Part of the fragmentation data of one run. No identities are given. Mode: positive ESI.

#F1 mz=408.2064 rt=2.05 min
<Mz>95.0317 110.0441 136.0645 140.0440 153.0663 156.0536 171.0965 175.0891 181.0997 227.0895 230.1256 293.1249 319.1783 344.1888 362.1990 363.2014 364.2053 408.2052</Mz>
<I>2.6 12.3 3.7 21.5 4.4 7.8 4.6 4.5 2.9 3.1 2.8 3.1 2.9 3.1 61.7 17.3 7.8 100.0</I>

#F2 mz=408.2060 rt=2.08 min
<Mz>95.0327 110.0447 129.0766 140.0450 156.0539 163.0867 189.1063 191.0854 227.1046 230.1234 258.1212 303.1595 323.1831 337.1951 362.1964 363.2009 364.2120 408.2069</Mz>
<I>9.6 11.2 6.1 20.4 12.5 8.2 5.5 5.6 5.8 13.0 4.7 5.5 4.8 8.2 45.7 15.4 5.8 100.0</I>

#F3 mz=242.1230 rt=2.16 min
<Mz>146.0368 147.0210 152.0239 153.0319 161.0619 162.0332 167.0498 168.0576 177.0341 177.0572 178.0399 178.0661 179.0501 192.0595 192.0827 194.0619 209.0865 224.1113</Mz>
<I>46.1 49.6 41.0 42.9 75.6 40.1 23.7 18.3 100.0 35.3 27.9 62.2 50.5 66.1 56.4 35.5 23.2 72.4</I>

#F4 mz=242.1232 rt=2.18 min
<Mz>146.0365 147.0210 152.0242 153.0322 160.0538 161.0611 162.0331 167.0495 177.0345 177.0559 178.0405 178.0662 179.0491 192.0587 192.0824 194.0620 209.0867 224.1113</Mz>
<I>53.9 56.3 26.4 31.8 16.7 67.8 35.0 20.0 100.0 36.4 22.7 47.1 42.7 43.1 39.8 34.8 19.6 50.8</I>

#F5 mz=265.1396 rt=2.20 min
<Mz>72.0495 103.0265 105.0408 116.0413 119.0566 120.0550 121.0580 131.0614 132.0251 143.0624 145.0401 145.0798 149.0358 161.0388 166.0646 171.0979 201.0722 263.1133</Mz>
<I>46.1 6.1 5.0 7.5 5.0 100.0 11.7 7.4 5.3 8.6 4.6 7.3 7.2 5.0 11.7 4.8 5.0 8.8</I>

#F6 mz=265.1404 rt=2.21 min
<Mz>70.0332 72.0490 93.0425 103.0291 116.0439 119.0627 120.0546 121.0583 129.0427 131.0593 137.0362 145.0772 149.0363 159.0943 166.0637 171.0989 173.0739 183.1011</Mz>
<I>6.1 51.0 4.9 5.9 7.8 5.0 100.0 12.6 6.1 4.3 4.1 7.6 5.6 5.3 17.8 4.3 7.3 5.1</I>

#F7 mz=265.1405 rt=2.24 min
<Mz>70.0331 72.0494 84.9972 103.0266 116.0453 120.0552 121.0557 142.0560 143.0614 145.0766 147.0565 153.0803 156.0724 159.0928 166.0644 169.0796 187.0928 199.0930</Mz>
<I>9.9 22.9 7.5 9.1 15.8 100.0 8.3 8.1 4.8 6.0 8.5 8.9 4.3 4.4 10.7 4.5 4.7 5.5</I>

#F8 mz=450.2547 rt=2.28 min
<Mz>95.0320 129.0780 147.0914 153.0674 175.0967 189.1070 213.0729 217.1078 279.1107 347.1860 348.1900 349.1942 363.1790 391.1808 406.2632 407.2661 408.2650 450.2542</Mz>
<I>5.1 1.6 1.7 1.7 2.5 2.7 1.6 1.8 2.7 100.0 26.6 3.2 2.4 1.9 82.7 21.9 3.1 7.7</I>

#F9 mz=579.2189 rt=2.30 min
<Mz>271.0807 279.1087 280.1139 301.0927 302.0960 303.1082 304.1112 319.1037 320.1080 321.1112 437.1479</Mz>
<I>1.4 2.8 1.2 100.0 17.2 14.0 1.8 36.7 7.3 1.4 1.3</I>

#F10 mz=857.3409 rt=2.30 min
<Mz>301.0927 302.0961 303.1063 319.1042 320.1073 321.1101 579.2186 580.2216</Mz>
<I>100.0 16.3 6.4 44.3 7.5 1.2 6.6 2.4</I>

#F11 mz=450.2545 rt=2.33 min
<Mz>95.0313 99.0273 121.0505 130.0248 145.0372 175.0946 185.0793 188.0528 217.1061 345.1688 347.1861 348.1905 349.1914 363.1821 406.2633 407.2657 408.2693 450.2580</Mz>
<I>8.7 3.0 3.6 3.4 4.9 3.8 4.0 2.8 2.4 2.7 100.0 25.5 4.0 3.8 64.4 15.9 3.9 4.9</I>

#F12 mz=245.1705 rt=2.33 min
<Mz>84.0123 86.0666 87.0732 105.0436 129.0402 143.0600 144.0699 153.0469 154.0540 155.0606 157.0737 160.0576 166.0565 168.0753 169.0798 187.0566 200.0615 215.0896</Mz>
<I>6.9 100.0 7.0 9.3 9.9 7.6 14.5 10.4 8.9 12.0 7.5 6.5 6.5 8.1 12.0 13.6 9.3 19.4</I>

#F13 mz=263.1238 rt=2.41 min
<Mz>70.0333 103.0263 116.0446 119.0604 120.0553 121.0571 127.0081 141.0451 142.0554 143.0612 145.0413 145.0784 156.0725 157.0785 173.0746 176.1109 187.0913 215.0898</Mz>
<I>11.2 16.4 24.1 4.6 100.0 5.9 3.8 4.3 4.7 5.4 4.4 8.2 5.7 4.6 5.0 4.7 3.8 4.6</I>

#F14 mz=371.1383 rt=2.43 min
<Mz>70.0337 84.0161 86.0685 104.0787 112.0608 126.0003 171.0342 185.0775 189.0464 193.0640 215.1214 232.1193 255.1201 271.9142 284.0897 285.0915 310.1471 312.0837</Mz>
<I>14.1 6.7 6.6 7.2 6.6 7.3 33.8 6.7 59.5 5.7 10.9 5.5 5.7 6.8 100.0 7.8 6.2 15.5</I>

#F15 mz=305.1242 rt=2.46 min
<Mz>95.0312 127.0051 143.0630 161.1103 169.0787 175.0941 183.0972 185.1138 217.1071 230.1419 241.1545 245.1487 285.0954 285.1868 286.1000 303.1078 303.1922 305.1245</Mz>
<I>10.9 10.8 12.3 8.9 12.2 10.4 12.2 10.1 11.5 10.3 11.4 9.3 18.0 14.3 10.0 92.1 26.1 100.0</I>

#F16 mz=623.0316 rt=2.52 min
<Mz>269.9233 289.9315 290.9140 331.9435 351.9500 393.9628 413.9701 415.9670 455.9816 457.9793 475.9894 477.9846 478.9845 540.0033 541.0069 558.0156 623.0316</Mz>
<I>4.1 4.2 4.0 8.5 6.2 16.4 10.3 8.2 15.5 4.3 18.9 33.0 4.3 89.5 8.3 30.5 100.0</I>

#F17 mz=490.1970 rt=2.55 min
<Mz>86.0659 125.9994 127.0074 128.0063 169.9937 170.0544 185.0781 186.0859 187.0859 229.0714 230.0778 231.0761 352.1566 353.1583 370.1673 446.2063 450.2362 490.1947</Mz>
<I>2.9 13.7 13.3 2.5 4.9 7.2 100.0 46.8 6.9 68.3 42.2 7.2 7.2 2.9 5.2 2.9 5.3 7.2</I>

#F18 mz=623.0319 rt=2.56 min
<Mz>289.9303 331.9427 351.9496 352.9338 353.9476 393.9617 413.9700 415.9639 455.9827 475.9884 477.9845 540.0037 541.0029 558.0140 623.0308</Mz>
<I>7.4 10.4 6.2 3.8 4.3 17.4 12.0 13.7 16.9 18.6 37.0 87.1 10.0 25.9 100.0</I>

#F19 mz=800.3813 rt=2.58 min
<Mz>155.0590 229.1012 248.0731 270.0952 286.1265 287.1311 305.0966 371.2193 372.2271 384.1443 385.1278 386.1304 402.1547 403.1575 404.1602 515.2404 782.3656 800.3834</Mz>
<I>3.7 5.5 2.2 9.4 21.8 2.4 4.1 8.8 2.3 2.9 15.2 3.1 100.0 19.4 3.6 2.5 2.2 12.8</I>

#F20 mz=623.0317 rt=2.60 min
<Mz>289.9319 331.9432 351.9515 393.9623 413.9724 415.9639 455.9806 457.9777 475.9889 477.9847 540.0032 541.0096 558.0156 623.0311</Mz>
<I>3.7 8.7 4.5 14.8 9.0 9.8 11.1 4.9 15.3 29.1 75.6 7.5 25.7 100.0</I>

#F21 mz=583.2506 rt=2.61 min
<Mz>130.0256 154.1127 201.1037 229.1048 243.0746 244.1149 293.1259 293.1576 301.0897 303.1083 304.1125 305.1235 306.1283 307.1385 311.1685 321.1181 352.1147 377.1365</Mz>
<I>3.7 3.1 2.8 2.7 3.2 4.9 2.7 2.7 6.5 39.8 6.7 100.0 11.6 5.8 3.8 3.7 4.1 9.8</I>

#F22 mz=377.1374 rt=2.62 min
<Mz>69.0011 172.0664 173.0688 185.0773 186.0786 190.0784 198.0465 200.0632 214.0813 216.0589 217.0643 243.0722 244.0748 245.0783 246.1327 288.1216 359.1253 377.1373</Mz>
<I>1.2 19.0 2.7 1.1 1.1 1.3 6.1 6.6 1.0 10.0 1.2 100.0 12.1 1.5 1.1 1.0 4.9 28.2</I>

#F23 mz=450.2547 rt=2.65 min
<Mz>95.0317 121.0497 153.0688 175.0932 181.1031 189.1090 207.1196 217.1053 347.1869 348.1903 349.1937 363.1821 364.1862 391.1790 406.2630 407.2662 408.2697 450.2551</Mz>
<I>9.0 6.1 2.9 1.2 2.6 1.6 1.9 1.6 100.0 23.8 3.1 4.4 1.4 2.2 72.0 21.2 2.8 7.4</I>

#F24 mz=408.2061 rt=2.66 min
<Mz>84.0504 110.0449 130.0623 147.0902 156.0553 171.0953 185.0776 199.0915 201.0365 215.0895 217.1032 233.1016 243.0869 261.0964 347.1860 362.1980 363.1993 408.2057</Mz>
<I>14.0 16.4 15.3 13.0 7.8 11.9 9.6 10.4 8.7 15.1 11.2 10.0 12.0 9.1 8.4 83.1 14.1 100.0</I>

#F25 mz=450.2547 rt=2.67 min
<Mz>95.0320 121.0506 149.0487 153.0686 181.1017 189.1080 207.1204 217.1052 347.1872 348.1900 349.1931 363.1833 391.1783 406.2635 407.2666 408.2701 450.2550</Mz>
<I>8.2 3.4 1.0 2.1 1.7 1.3 1.1 1.2 100.0 24.4 3.1 3.5 1.5 62.2 18.4 2.7 3.0</I>

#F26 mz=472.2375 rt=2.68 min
<Mz>129.0773 355.2240 369.1700 370.1740 385.1654 386.1695 387.1717 398.1977 399.2012 413.2219 472.2372</Mz>
<I>7.3 1.3 14.9 3.2 100.0 24.4 3.6 24.1 7.7 1.2 25.4</I>

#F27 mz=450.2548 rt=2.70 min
<Mz>95.0312 99.0267 121.0500 125.9998 127.0073 130.0255 145.0365 161.0373 175.0944 185.0782 186.0840 199.0529 230.0799 347.1870 348.1909 406.1711 406.2628 407.2681</Mz>
<I>7.2 4.4 4.9 4.0 12.6 4.4 10.7 5.0 4.0 62.2 17.6 6.8 5.3 100.0 26.1 15.1 50.1 14.8</I>

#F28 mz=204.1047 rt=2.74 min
<Mz>84.0490 86.0664 91.0262 103.0266 105.0416 116.0361 117.0411 119.0592 128.0330 131.0584 141.0436 142.0539 143.0574 145.0663 158.0944 161.1100 178.1017 187.0197</Mz>
<I>9.5 100.0 13.0 14.2 17.7 10.2 11.2 7.8 9.1 9.2 8.5 9.6 9.8 16.1 22.1 8.2 10.1 37.6</I>

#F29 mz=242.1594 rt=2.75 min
<Mz>70.0333 100.0478 101.0497 105.0418 119.0588 127.0085 128.0456 129.0462 131.0603 142.0527 153.0470 155.0632 156.0720 159.0939 169.0796 171.0963 196.1506 215.0921</Mz>
<I>10.5 76.4 4.3 2.0 2.3 2.1 100.0 6.7 2.4 4.0 2.1 1.9 3.9 2.1 3.2 2.9 4.6 2.2</I>

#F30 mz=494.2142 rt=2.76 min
<Mz>115.9903 127.0068 130.0250 133.0767 143.9870 151.0889 162.0005 169.0767 169.1009 185.0784 186.0854 227.0930 245.1051 266.1369 348.1409 419.1785 448.2226 454.2325</Mz>
<I>15.5 12.0 8.9 12.5 16.8 28.2 100.0 15.6 24.4 71.4 28.3 11.8 23.8 8.2 11.2 13.1 16.4 10.4</I>

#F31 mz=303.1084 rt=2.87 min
<Mz>119.0571 127.0074 147.0566 159.0937 163.0906 171.0949 175.0949 176.0612 185.0775 201.1073 231.0872 244.1193 257.1534 284.1884 285.1842 286.1306 301.1804 303.1077</Mz>
<I>6.4 8.8 7.0 6.4 7.7 8.5 7.2 9.0 13.0 9.7 9.4 14.8 6.5 6.5 9.7 16.4 6.6 100.0</I>

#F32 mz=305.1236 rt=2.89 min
<Mz>110.0429 145.0773 171.0954 173.1110 185.0779 200.1245 231.0839 243.1330 244.1183 257.0993 258.1357 273.1797 285.1476 286.1313 287.1158 303.1086 303.1580 305.1245</Mz>
<I>8.4 7.0 9.9 9.5 12.8 18.9 8.2 10.9 33.5 21.9 8.5 8.4 10.2 21.4 7.5 12.6 40.2 100.0</I>

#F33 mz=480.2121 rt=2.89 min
<Mz>84.0508 127.0078 185.0777 186.0859 187.0888 205.1031 286.1317 359.1335 361.1516 377.1440 378.1473 379.1490 393.1464 418.2084 436.2197 437.2228 438.2305 480.2123</Mz>
<I>4.5 58.6 10.3 4.7 6.9 4.2 5.4 6.0 5.9 61.6 18.2 4.1 4.7 4.2 100.0 28.7 17.1 6.7</I>

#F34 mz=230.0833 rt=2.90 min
<Mz>86.0669 98.9798 105.0429 125.9985 127.0071 128.0369 129.0460 141.0451 142.0543 143.0623 145.0812 155.0625 156.0706 157.0791 159.0592 169.0787 185.0772 187.0921</Mz>
<I>47.2 100.0 20.2 14.6 46.2 27.9 24.1 16.5 37.7 23.2 13.1 18.4 18.7 16.2 12.7 17.9 13.0 12.2</I>

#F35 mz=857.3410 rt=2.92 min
<Mz>280.1151 285.0948 299.0777 301.0927 301.1422 302.0965 303.1080 304.1114 305.1245 306.1266 307.1057 319.1034 320.1061 321.1161 579.2200 580.2255 581.2413 582.2347</Mz>
<I>1.5 1.0 2.0 100.0 1.4 15.8 37.4 4.6 8.8 1.5 1.1 77.5 14.6 2.3 9.0 2.4 1.9 1.0</I>

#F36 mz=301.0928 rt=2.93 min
<Mz>119.0593 145.0784 156.0678 171.0954 173.1110 179.0984 185.0762 199.0942 200.0970 200.1232 217.1014 218.1083 241.1546 244.1192 256.1520 285.1843 286.1655 299.1641</Mz>
<I>45.5 33.3 27.3 33.8 48.3 28.3 37.0 34.7 26.8 61.0 41.8 98.1 100.0 27.7 43.5 42.6 26.0 51.3</I>

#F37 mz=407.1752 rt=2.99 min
<Mz>84.0147 84.0502 130.0251 143.0587 147.0533 171.0960 189.1090 199.0937 215.0871 217.1062 235.1190 243.0873 261.0968 263.1136 278.1021 296.1147 297.1206 298.1311</Mz>
<I>22.3 27.7 100.0 25.0 35.4 25.4 24.8 31.1 27.6 35.6 21.4 20.2 21.8 17.0 18.1 66.9 16.3 48.4</I>

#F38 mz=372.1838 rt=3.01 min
<Mz>110.0447 116.0440 159.0585 161.0484 173.1109 217.1042 224.0910 244.1218 256.1217 258.1414 259.1294 284.1505 326.1753 327.1784 328.1836 354.1651 357.1361 372.1835</Mz>
<I>3.2 2.9 2.7 4.2 2.7 5.3 2.7 4.2 3.2 3.0 3.5 5.9 100.0 18.6 3.6 2.7 2.8 17.1</I>

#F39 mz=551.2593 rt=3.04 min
<Mz>183.0982 185.0770 217.1059 227.0901 245.1019 246.1059 263.1123 275.1115 285.0963 286.1010 287.1120 288.1161 289.1288 291.1450 303.1083 304.1115 305.1234 549.2620</Mz>
<I>3.1 3.7 5.0 8.6 10.1 2.9 2.9 3.3 42.2 6.1 38.5 5.5 7.4 4.7 100.0 13.9 8.1 3.1</I>

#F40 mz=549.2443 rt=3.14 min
<Mz>201.1090 217.1038 227.0920 229.1062 245.1019 247.1187 263.1139 269.1030 285.0963 286.0997 287.1123 288.1169 289.1266 291.1076 291.1422 303.1074 304.1135 305.1238</Mz>
<I>2.3 3.3 1.6 3.3 3.0 1.6 1.9 1.6 16.4 2.7 100.0 16.2 7.1 2.0 1.4 10.3 2.4 5.3</I>

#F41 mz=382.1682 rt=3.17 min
<Mz>95.0319 227.0906 228.0943 242.1029 244.1185 256.1187 336.1605 337.1637 338.1718 382.1687</Mz>
<I>2.7 12.0 2.4 2.0 3.3 5.7 100.0 19.3 5.9 10.0</I>

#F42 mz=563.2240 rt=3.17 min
<Mz>215.0882 229.1055 233.1007 245.1009 247.1174 261.0996 263.1149 265.1297 279.1093 283.0815 285.0959 287.1122 301.0928 302.0959 303.1084 304.1136 305.1238 319.1042</Mz>
<I>2.6 4.5 1.6 2.2 3.3 5.4 3.8 5.2 2.5 5.2 7.1 8.1 100.0 14.9 17.2 3.2 15.0 4.5</I>

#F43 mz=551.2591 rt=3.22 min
<Mz>217.1050 247.1177 265.1300 285.0966 287.1125 288.1160 289.1216 291.1439 303.1090 305.1241 306.1273</Mz>
<I>2.0 1.1 1.5 5.9 100.0 16.9 2.6 1.6 1.9 36.3 6.1</I>

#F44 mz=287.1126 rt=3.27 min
<Mz>95.0208 131.0621 133.0766 143.0619 147.0942 156.0696 169.0789 171.0990 173.1132 183.0606 185.0774 216.1230 242.1380 257.1209 267.1736 285.1527 285.1837 287.1136</Mz>
<I>16.0 17.5 13.1 13.8 19.6 13.9 14.5 16.5 14.4 13.4 26.0 16.5 14.2 14.7 14.0 17.7 25.2 100.0</I>

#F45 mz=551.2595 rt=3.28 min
<Mz>199.0929 217.1065 227.0906 229.1052 275.1490 283.0805 285.0973 286.1016 287.1128 288.1162 289.1273 291.1087 291.1440 301.0928 303.1079 305.1234 306.1281 387.1286</Mz>
<I>3.8 3.3 8.9 3.9 3.6 2.7 17.2 4.8 100.0 15.5 14.7 8.2 8.7 5.2 7.5 16.3 2.7 3.2</I>

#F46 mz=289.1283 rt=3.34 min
<Mz>129.0463 131.0622 142.0535 170.0532 173.1108 175.1022 213.0736 229.0702 242.1033 242.1377 269.1873 270.1312 272.1492 275.0773 287.1128 287.1642 287.1982 289.1286</Mz>
<I>4.1 4.0 6.6 4.0 5.6 3.9 9.4 10.1 11.9 13.8 10.8 4.6 8.5 4.7 5.2 6.2 14.5 100.0</I>

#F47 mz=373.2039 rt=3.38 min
<Mz>84.0508 85.0546 227.0913 242.1043 244.1179 245.1211 256.1192 258.0987 268.0568 282.1370 284.1519 309.1472 309.1855 310.1693 312.1503 327.1960 328.1952 373.2037</Mz>
<I>100.0 4.9 4.8 5.2 84.7 14.2 6.6 6.3 3.1 4.2 3.6 5.4 12.9 3.7 3.6 29.9 5.6 30.1</I>

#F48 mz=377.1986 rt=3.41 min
<Mz>84.0505 187.1286 201.1085 213.1107 228.1210 230.1377 231.1410 248.1493 268.1562 269.1592 286.1689 296.1525 297.1552 314.1639 315.1673 342.1602 343.1629 359.1864</Mz>
<I>6.6 6.3 5.2 7.6 5.5 75.6 11.3 8.5 100.0 23.1 7.3 49.6 10.0 72.8 12.3 40.1 5.6 5.8</I>

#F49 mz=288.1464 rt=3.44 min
<Mz>130.0406 132.0560 157.0788 183.0963 197.1116 198.1074 213.1094 214.1412 228.1235 232.1542 242.1388 243.1408 244.1211 270.1363 270.1706 271.1374 271.1740 288.1466</Mz>
<I>9.1 33.2 8.2 10.7 6.1 6.2 19.5 20.5 9.0 6.3 82.1 15.2 12.2 67.7 100.0 11.7 22.2 73.1</I>

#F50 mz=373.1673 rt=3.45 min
<Mz>224.0912 227.0898 228.0931 230.1376 244.1178 245.1209 246.1292 282.1358 283.1394 284.1431 307.1688 308.1735 310.1323 328.1435 329.1463 353.1759 356.1396 371.1880</Mz>
<I>1.6 10.5 1.1 1.0 43.8 6.4 1.4 100.0 19.4 2.6 7.2 1.8 5.5 20.2 3.5 3.0 4.3 31.1</I>

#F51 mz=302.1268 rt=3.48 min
<Mz>144.0583 145.0415 172.0566 183.0961 198.0731 199.0927 200.0523 201.1079 212.0901 213.0986 228.0984 229.1059 238.1066 243.0861 256.1186 257.1223 258.1289 302.1266</Mz>
<I>1.1 1.5 1.0 1.8 1.2 2.1 1.9 1.3 0.9 1.0 5.4 2.9 3.7 1.3 91.1 14.1 2.5 100.0</I>

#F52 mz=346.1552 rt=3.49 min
<Mz>228.0981 229.1059 230.1081 244.1181 256.1187 257.1234 274.1305 282.1367 284.1512 285.1549 300.1467 301.1501 302.1263 303.1294 328.1436 329.1483 344.1950 346.1551</Mz>
<I>13.0 66.3 12.4 4.8 67.1 8.8 4.6 16.9 22.1 4.3 29.7 4.6 100.0 17.4 74.0 12.7 8.2 88.8</I>

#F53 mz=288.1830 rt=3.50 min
<Mz>131.0612 147.0950 159.0951 161.1094 172.1031 173.1100 185.1127 187.1286 188.1271 214.1063 232.1527 242.1754 243.1762 244.1518 270.1345 270.1702 272.1494 288.1831</Mz>
<I>8.3 6.6 7.5 7.8 8.7 17.9 7.1 18.0 14.2 6.6 8.7 77.5 12.2 9.6 9.9 9.6 10.6 100.0</I>

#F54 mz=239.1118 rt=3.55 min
<Mz>91.0251 105.0423 107.0584 119.0593 121.0391 131.0614 133.0767 134.0794 135.0922 147.0937 148.0972 157.0783 159.0952 161.0740 175.0908 177.1068 179.0863 193.1032</Mz>
<I>6.3 19.9 6.5 27.5 4.2 5.2 100.0 7.7 4.3 67.6 7.2 4.3 6.0 9.6 15.7 33.0 19.6 10.4</I>

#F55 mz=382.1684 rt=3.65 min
<Mz>171.0945 173.1115 199.0942 201.1086 217.1050 227.0891 229.1057 306.1112 320.1283 321.1371 322.1400 334.1473 335.1505 336.1602 337.1639 338.1752 339.1809 382.1676</Mz>
<I>1.7 2.4 2.4 2.8 1.9 2.1 2.7 4.5 1.9 11.8 2.1 8.0 1.7 100.0 20.9 18.5 2.7 14.8</I>

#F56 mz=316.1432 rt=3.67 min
<Mz>145.0423 183.0972 201.1084 226.1055 229.1057 244.1189 252.1241 270.1351 271.1388 272.1486 274.1658 275.1477 314.1817 316.1431</Mz>
<I>1.3 4.0 2.3 1.2 1.0 1.1 3.0 100.0 15.9 6.4 1.4 1.2 1.5 72.9</I>

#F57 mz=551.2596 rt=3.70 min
<Mz>201.1096 225.1085 229.1057 269.1013 270.1032 285.0967 286.1011 287.1125 288.1162 289.1259 291.1445 303.1076 305.1241 306.1285</Mz>
<I>1.3 1.2 1.2 6.4 1.3 22.3 4.9 100.0 17.6 6.6 2.2 2.2 11.9 1.9</I>

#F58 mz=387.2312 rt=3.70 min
<Mz>213.1098 230.1375 231.1412 242.1388 280.1196 282.1727 283.1762 284.1884 324.1956 325.1806 326.1851 327.1958 328.1811 329.1839 353.1777 369.2207 370.2052 387.2307</Mz>
<I>6.7 76.6 11.0 21.1 7.6 31.2 6.5 21.5 13.8 28.3 6.8 53.6 91.4 20.8 9.2 8.9 13.3 100.0</I>

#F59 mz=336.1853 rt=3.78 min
<Mz>157.0782 161.1115 172.1039 173.1087 188.1232 189.1100 199.1177 200.1225 201.1084 204.0956 215.0898 229.1074 245.1247 270.1735 290.1773 291.1815 321.0890 336.1855</Mz>
<I>6.9 2.4 40.9 8.2 2.5 2.7 8.9 3.8 4.2 6.4 7.5 2.4 3.4 3.0 44.0 4.6 2.5 100.0</I>

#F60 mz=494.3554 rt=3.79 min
<Mz>95.0319 113.0443 141.1032 185.0766 201.1086 203.1258 217.1055 229.1047 230.1077 231.1216 245.0976 247.1189 298.2035 312.1861 391.2879 392.2903 450.3639 451.3669</Mz>
<I>36.4 4.7 5.4 6.0 18.0 4.0 4.5 9.2 4.4 6.8 11.1 5.8 8.6 11.4 100.0 29.2 57.7 18.4</I>

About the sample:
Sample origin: Lactarius scrobiculatus
MS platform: impact HD
Study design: Wild mushroom fruiting bodies collected at a regional mushroom festival were profiled by untargeted LC-MS/MS to catalogue their metabolites. Samples are many different species with no treatment groups; blanks and QC runs are included.
Extract: methanol
Material: mushroom fruiting body tissue
Setting: wild collected, mushroom festival, rural
Data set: Mount Pisgah Mushrooms 2019 Samples
Repository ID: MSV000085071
